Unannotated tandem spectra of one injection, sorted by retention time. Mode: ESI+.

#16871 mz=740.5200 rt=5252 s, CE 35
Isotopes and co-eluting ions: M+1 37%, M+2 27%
599.5884 100

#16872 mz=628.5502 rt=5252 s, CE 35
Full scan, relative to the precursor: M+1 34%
523.5597 100, 355.3168 86, 383.4179 56, 327.2505 7,
411.3728 2

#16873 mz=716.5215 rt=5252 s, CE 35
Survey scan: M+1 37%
575.4478 100

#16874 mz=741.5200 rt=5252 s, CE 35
600.5380 100, 599.5273 18

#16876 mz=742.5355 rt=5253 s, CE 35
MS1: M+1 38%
603.5720 100, 602.5638 42, 601.7216 17

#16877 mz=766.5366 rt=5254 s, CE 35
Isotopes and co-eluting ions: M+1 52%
625.4552 100, 722.5698 4

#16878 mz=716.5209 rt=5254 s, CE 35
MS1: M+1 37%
575.5416 100

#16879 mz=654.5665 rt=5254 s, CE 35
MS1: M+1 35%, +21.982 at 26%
549.4877 100, 355.3046 88, 409.4292 38, 637.5463 23,
383.3232 19, 381.3427 14, 636.5484 5, 521.6478 5

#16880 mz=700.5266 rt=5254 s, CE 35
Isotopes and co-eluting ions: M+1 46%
364.3317 100, 337.3692 23, 682.6028 9, 523.4973 5,
683.3509 5, 559.4371 2

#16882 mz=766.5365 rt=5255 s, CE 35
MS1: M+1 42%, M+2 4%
625.5699 100, 624.9603 11, 341.3666 4

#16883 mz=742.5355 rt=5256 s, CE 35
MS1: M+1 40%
603.6763 100, 602.7905 21, 601.8016 12

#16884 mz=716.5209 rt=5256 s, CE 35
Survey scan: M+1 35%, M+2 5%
575.4613 100

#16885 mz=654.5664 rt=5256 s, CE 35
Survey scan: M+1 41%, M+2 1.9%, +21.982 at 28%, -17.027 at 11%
549.5965 100, 355.3417 83, 409.3662 49, 381.3289 19,
383.3632 16, 637.4149 16, 636.3029 5, 521.2825 4,
210.9095 2

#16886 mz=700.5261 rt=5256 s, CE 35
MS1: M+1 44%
364.4191 100, 337.2821 23, 682.4125 16, 683.2057 7,
523.6553 4, 385.8955 3, 620.6891 3, 460.3658 2,
437.4411 2, 339.2350 2, 571.2982 2

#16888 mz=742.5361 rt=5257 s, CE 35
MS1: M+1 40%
602.5392 100, 601.5047 20

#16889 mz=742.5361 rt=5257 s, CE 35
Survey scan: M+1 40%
603.5555 100, 602.5941 57, 601.5755 16

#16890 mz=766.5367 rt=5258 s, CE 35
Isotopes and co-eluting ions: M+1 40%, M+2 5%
625.5141 100, 341.3764 8

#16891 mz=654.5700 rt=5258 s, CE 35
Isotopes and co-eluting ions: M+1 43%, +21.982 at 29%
549.5807 100, 355.3865 92, 409.3754 39, 383.3591 20,
381.3481 16, 637.4527 13, 636.7362 5, 521.5612 2

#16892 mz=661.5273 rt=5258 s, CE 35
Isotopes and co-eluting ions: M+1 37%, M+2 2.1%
643.5228 100, 572.5550 52, 184.0640 32, 644.3811 28,
489.1107 22, 341.3419 16, 287.1656 14, 378.2536 13,
513.3029 12, 626.3298 12, 405.2740 12, 553.6680 9,
545.7282 9, 459.3759 9, 318.2312 9, 223.1702 9,
428.2007 8, 350.3463 8, 516.9336 8, 416.3874 8,
273.0567 7, 305.1211 7, 309.3438 6, 578.4138 6,
315.8046 6, 281.2374 6, 463.5535 6, 508.1226 6,
571.0742 6, 550.7160 5, 605.9551 5, 584.7054 5,
436.5204 5, 573.6420 5, 540.3258 5, 397.2509 4

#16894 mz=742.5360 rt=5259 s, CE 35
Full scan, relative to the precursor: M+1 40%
601.5529 100, 602.5311 71

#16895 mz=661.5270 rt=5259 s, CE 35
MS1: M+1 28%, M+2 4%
643.4483 100, 550.4387 20, 644.1895 9, 445.0526 9,
184.0442 8, 405.3679 8, 261.1328 7, 377.3033 7,
644.8630 6, 431.0623 5, 594.2711 5, 439.2758 5,
545.5312 5, 427.3499 4, 489.5286 4, 448.2556 4,
195.1262 4, 526.3004 4, 522.4033 3, 340.8774 3,
575.8817 3, 441.2750 3, 574.1869 3, 584.2060 3,
387.3018 3, 551.5197 3, 467.7811 3, 572.4072 2,
578.7665 2

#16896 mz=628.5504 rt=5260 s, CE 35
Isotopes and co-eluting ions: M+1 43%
524.5597 100, 523.5165 74, 355.2925 72, 356.3981 57,
383.2912 35, 384.3480 33, 194.0676 4, 327.3577 3,
611.2194 3, 328.1948 2

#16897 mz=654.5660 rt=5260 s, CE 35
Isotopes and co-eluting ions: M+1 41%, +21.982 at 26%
550.6068 100, 355.2899 55, 409.4394 29, 549.4680 27,
410.5006 20, 638.0390 16, 381.3489 14, 383.4586 12,
384.2700 11, 382.3829 9, 637.0637 5, 638.7828 5,
522.5114 4, 619.4432 3

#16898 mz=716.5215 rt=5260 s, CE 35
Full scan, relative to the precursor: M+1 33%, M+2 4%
576.6103 100, 575.4791 98, 555.3781 4

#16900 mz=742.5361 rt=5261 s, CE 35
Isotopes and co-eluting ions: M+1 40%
602.6609 100, 601.7551 20

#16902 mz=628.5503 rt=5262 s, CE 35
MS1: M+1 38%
524.4868 100, 355.3058 94, 523.4642 94, 383.4034 61,
356.2630 45, 384.3557 27, 327.3657 6, 211.0158 4,
411.3885 3, 611.5425 3, 529.1724 2

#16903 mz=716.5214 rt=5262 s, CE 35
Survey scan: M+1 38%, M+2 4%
576.5909 100, 575.5533 93, 555.4765 5, 700.2350 4

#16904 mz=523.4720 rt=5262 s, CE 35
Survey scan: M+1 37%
505.2391 100, 211.0307 67, 238.9498 40, 338.2734 17,
395.4733 12, 462.9889 12, 435.2505 10, 514.2731 10,
409.6792 10, 326.2191 9, 464.3149 8, 325.3542 7,
491.5933 6, 330.9634 6, 261.7054 6, 182.8914 6,
445.4966 6, 193.1570 6, 257.0367 6, 397.4697 5,
435.9410 4, 477.5074 4, 454.1411 4, 185.0764 4,
369.4462 4, 165.0329 4, 151.8409 4, 220.9268 3,
250.3168 3, 379.2573 3, 385.6657 3, 358.3889 3,
231.8776 3, 448.3539 2

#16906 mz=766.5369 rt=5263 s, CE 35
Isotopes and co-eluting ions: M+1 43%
626.5014 100, 625.5566 46, 342.2968 2, 749.2120 2

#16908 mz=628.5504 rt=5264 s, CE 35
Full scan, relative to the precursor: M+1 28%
524.5875 100, 355.3441 68, 523.6276 47, 356.3563 45,
384.3350 23, 412.3607 4, 328.1819 4, 327.2613 3,
210.9605 3, 348.3767 2

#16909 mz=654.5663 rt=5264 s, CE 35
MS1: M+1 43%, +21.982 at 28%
550.5480 100, 355.2726 89, 356.2931 65, 410.3431 34,
549.4232 27, 409.4250 22, 637.5923 20, 638.5275 11,
384.3553 9, 567.9713 6, 521.6898 5, 522.4936 4,
438.4854 4, 636.8600 2, 410.9438 2

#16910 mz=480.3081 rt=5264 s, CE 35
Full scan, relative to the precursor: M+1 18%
339.3394 100, 462.2135 84, 419.1305 5, 463.0990 2

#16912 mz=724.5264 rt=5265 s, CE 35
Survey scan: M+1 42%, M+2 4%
364.3242 100, 361.3918 25, 706.4893 10, 583.6434 2

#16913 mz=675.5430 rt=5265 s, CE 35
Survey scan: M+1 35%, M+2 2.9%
657.5263 100, 336.1315 38, 546.2982 28, 613.6533 27,
569.1729 10

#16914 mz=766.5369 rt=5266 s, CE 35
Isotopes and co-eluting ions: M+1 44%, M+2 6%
626.6219 100, 625.7030 41, 341.1826 9, 723.5734 4,
748.7637 3

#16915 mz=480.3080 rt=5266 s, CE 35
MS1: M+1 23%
339.3421 100, 462.2246 93, 419.1646 6, 463.1612 3

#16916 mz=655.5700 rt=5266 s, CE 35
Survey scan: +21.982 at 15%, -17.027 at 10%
550.5678 100, 355.3691 59, 356.3284 57, 410.4237 44,
549.5171 34, 409.3278 31, 638.6083 22, 383.3284 18,
382.3507 16, 384.4223 8, 637.6473 7, 381.2502 5,
522.2591 4

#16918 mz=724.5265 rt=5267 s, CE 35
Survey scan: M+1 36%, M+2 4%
364.2866 100, 361.3996 21, 706.5668 12, 583.3973 2

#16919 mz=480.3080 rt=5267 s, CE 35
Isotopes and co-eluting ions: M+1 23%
462.2591 100, 339.3462 85, 419.1637 7

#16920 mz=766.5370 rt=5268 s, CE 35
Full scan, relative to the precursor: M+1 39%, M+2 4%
626.5519 100, 625.7252 28, 341.3613 3

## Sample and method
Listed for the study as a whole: food metagenome, blank sample
Instrument: LTQ-FT (Thermo Fisher Scientific)
Sample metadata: food: Cheeses (processed); organism: food metagenome
Title: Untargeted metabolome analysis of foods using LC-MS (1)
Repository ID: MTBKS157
